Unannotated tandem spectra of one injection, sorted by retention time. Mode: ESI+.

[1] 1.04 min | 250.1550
main peaks [above 15% of base peak]: m/z 250.1536 205.0967 160.0389
other peaks [below 15%]: m/z 232.1272 232.0970 232.0796 222.1424 221.1394 220.1273 200.0941 177.1010 122.0701 122.0590 72.0438

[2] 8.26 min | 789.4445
main peaks [above 15% of base peak]: m/z 789.4450

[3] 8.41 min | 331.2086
main peaks [above 15% of base peak]: m/z 331.2092
other peaks [below 15%]: m/z 229.1823

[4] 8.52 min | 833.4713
main peaks [above 15% of base peak]: m/z 833.4695

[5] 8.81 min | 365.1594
main peaks [above 15% of base peak]: m/z 365.1566 347.1522 319.1530 305.1367 301.1424 287.1276 283.1333 259.1315 245.1156 241.1212 231.1382 145.1013 119.0855 105.0695

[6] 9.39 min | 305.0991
main peaks [above 15% of base peak]: m/z 305.0968 273.0885 245.1145
other peaks [below 15%]: m/z 287.1627 259.1313 247.1321 231.0993 227.1059 221.1165 217.1217 203.1062 199.1111 185.0956 137.0595

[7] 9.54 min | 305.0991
main peaks [above 15% of base peak]: m/z 305.0965 245.1150
other peaks [below 15%]: m/z 287.1641 260.1032 259.1305 247.1323 245.1518 245.0782 231.1351 231.0989 227.1063 217.1213 203.1065 199.1117

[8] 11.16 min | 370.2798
main peaks [above 15% of base peak]: m/z 359.9977 342.1253 335.1828

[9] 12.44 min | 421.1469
main peaks [above 15% of base peak]: m/z 305.1016 305.0653 281.1018 217.0861 193.0497 149.0234
other peaks [below 15%]: m/z 306.1053 306.0691 261.1122 255.1571 237.0760 207.0651 194.0538 189.0544

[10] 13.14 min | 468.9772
main peaks [above 15% of base peak]: m/z 468.9774 175.0749 174.0674 169.0130
other peaks [below 15%]: m/z 342.0723 341.0654 327.0490 326.9511 325.0688 324.0627 300.9718 209.0442 186.0157 176.0785

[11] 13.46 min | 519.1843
main peaks [above 15% of base peak]: m/z 519.1793 447.2918 403.0998 353.1562 341.0652 305.0992 255.0837 193.0494 157.0834 149.0232
other peaks [below 15%]: m/z 421.1833 293.1359 189.0540 140.0705

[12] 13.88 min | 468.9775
main peaks [above 15% of base peak]: m/z 468.9777 174.0675 169.0132
other peaks [below 15%]: m/z 342.0722 341.0650 327.0480 326.9512 324.0629 300.9720 193.0493 187.0235 186.0159 175.0753 149.0231

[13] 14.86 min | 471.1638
main peaks [above 15% of base peak]: m/z 341.0654 217.0858 193.0495 149.0232
other peaks [below 15%]: m/z 471.1628 385.0916 359.0762 342.0688 261.1119 218.0891 199.0753 189.0546 150.0266 69.0697

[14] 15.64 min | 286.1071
main peaks [above 15% of base peak]: m/z 268.0965 258.0749
other peaks [below 15%]: m/z 242.1113 214.0866

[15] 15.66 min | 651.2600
main peaks [above 15% of base peak]: m/z 338.1263 337.1238 336.1204
other peaks [below 15%]: m/z 309.0956

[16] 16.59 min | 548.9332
main peaks [above 15% of base peak]: m/z 468.9772 300.9713 299.9637 174.0675
other peaks [below 15%]: m/z 342.0741 327.0480 326.9515 324.0618 186.0160 175.0752 169.0128 149.0233

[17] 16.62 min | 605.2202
main peaks [above 15% of base peak]: m/z 605.2127 489.1282 391.1350 377.1216 353.1552 351.1793 351.1420 283.0809 255.0833 255.0486 217.0856 207.0644 193.0495 149.0230

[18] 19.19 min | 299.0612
main peaks [above 15% of base peak]: m/z 282.1063 281.1891 281.1541 257.1537 253.1937 253.1590 239.1429 225.1641 225.1272 211.1477 211.1124 197.1321 171.1163 149.0596

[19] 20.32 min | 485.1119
main peaks [above 15% of base peak]: m/z 485.1115
other peaks [below 15%]: m/z 465.4389 449.2608 257.8761 256.7803 241.1568 163.1110 159.1153 135.0797 133.1004 121.1008 119.0850 91.0720 80.0320

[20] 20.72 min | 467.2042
main peaks [above 15% of base peak]: m/z 467.2036 355.0792 311.0892 242.9539 198.9643
other peaks [below 15%]: m/z 463.6558 362.2560 171.0235 133.1011 120.8383 109.1004 62.9812

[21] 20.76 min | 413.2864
main peaks [above 15% of base peak]: m/z 413.2841
other peaks [below 15%]: m/z 250.2691 221.1282 190.1875 149.1312 133.1004 133.0648 121.1005 117.0540 109.1005 95.0853 71.0853 66.0060 63.9100

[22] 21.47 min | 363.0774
main peaks [above 15% of base peak]: m/z 363.0772
other peaks [below 15%]: m/z 360.0002 348.0543 345.0650 334.7622 327.8506 264.7141 264.1518 249.1264 221.1315 214.9344 121.0658 117.9969

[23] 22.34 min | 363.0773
main peaks [above 15% of base peak]: m/z 363.0774
other peaks [below 15%]: m/z 348.0538 291.7425 289.1822 278.7246 177.2186 175.8846 94.1028 82.0137 55.9928

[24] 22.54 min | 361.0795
main peaks [above 15% of base peak]: m/z 361.0770
other peaks [below 15%]: m/z 346.0537 295.9828 231.9699 206.7973 120.0015 116.0531 114.9540 88.0210 83.9541 70.9764 52.0211 51.9764

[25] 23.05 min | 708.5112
main peaks [above 15% of base peak]: m/z 551.3275 495.2653 439.2047
other peaks [below 15%]: m/z 570.0505 383.1400 382.4197 362.2863 304.0778 276.0885 259.9904 190.7918 141.8692 59.9148

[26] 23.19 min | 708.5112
main peaks [above 15% of base peak]: m/z 551.3253 495.2652 439.2032
other peaks [below 15%]: m/z 383.1400 349.9976 335.2778 328.0806 151.9405 87.9770 70.9406 63.9003

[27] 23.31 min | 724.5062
main peaks [above 15% of base peak]: m/z 567.3221 549.3107 511.2597 495.2665 493.2497 455.1971 439.2025 383.1410
other peaks [below 15%]: m/z 678.7315 605.3762 551.3259 511.3303 437.1877 344.1446

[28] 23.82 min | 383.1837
main peaks [above 15% of base peak]: m/z 383.1831 142.9383
other peaks [below 15%]: m/z 363.7056 308.3220 252.2839 184.1488 163.1744 143.1542 141.1115 119.8504 114.0344 91.9356

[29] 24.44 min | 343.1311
main peaks [above 15% of base peak]: m/z 343.1335
other peaks [below 15%]: m/z 283.7731 239.9981 131.9958 128.8975 108.9832 105.0638 83.0024 81.0680 75.1075 68.0984 68.0544 63.0753

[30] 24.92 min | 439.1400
main peaks [above 15% of base peak]: m/z 434.1303 416.1197 336.1626 313.1464 276.1181 275.1099 249.0945 248.0862 235.0785 234.0706 221.0630 209.0265 207.0469 193.0317

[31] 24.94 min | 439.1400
main peaks [above 15% of base peak]: m/z 434.1299 416.1196 411.1146 336.1623 276.1185 275.1101 248.0863 235.0785 234.0705 233.0637 221.0630 209.0267 207.0472 193.0316

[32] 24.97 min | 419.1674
main peaks [above 15% of base peak]: m/z 409.1563 391.1458
other peaks [below 15%]: m/z 414.1614 396.1498 373.1338 355.1297 337.1130

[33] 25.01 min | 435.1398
main peaks [above 15% of base peak]: m/z 430.1342 412.1234 407.1183 389.1074 369.0815
other peaks [below 15%]: m/z 435.1413 394.1118 387.0910 367.0649 351.0715 269.0989 267.0835 131.0853 91.0540

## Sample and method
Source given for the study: environmental samples
Instrument: Q Exactive
Study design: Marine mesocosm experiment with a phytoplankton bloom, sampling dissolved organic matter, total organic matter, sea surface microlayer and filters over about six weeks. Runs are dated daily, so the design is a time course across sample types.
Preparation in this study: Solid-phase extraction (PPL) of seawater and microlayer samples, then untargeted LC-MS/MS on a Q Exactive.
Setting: seaspray mesocosm
Extract: solid-phase extraction (PPL)
Material: dissolved organic matter
Data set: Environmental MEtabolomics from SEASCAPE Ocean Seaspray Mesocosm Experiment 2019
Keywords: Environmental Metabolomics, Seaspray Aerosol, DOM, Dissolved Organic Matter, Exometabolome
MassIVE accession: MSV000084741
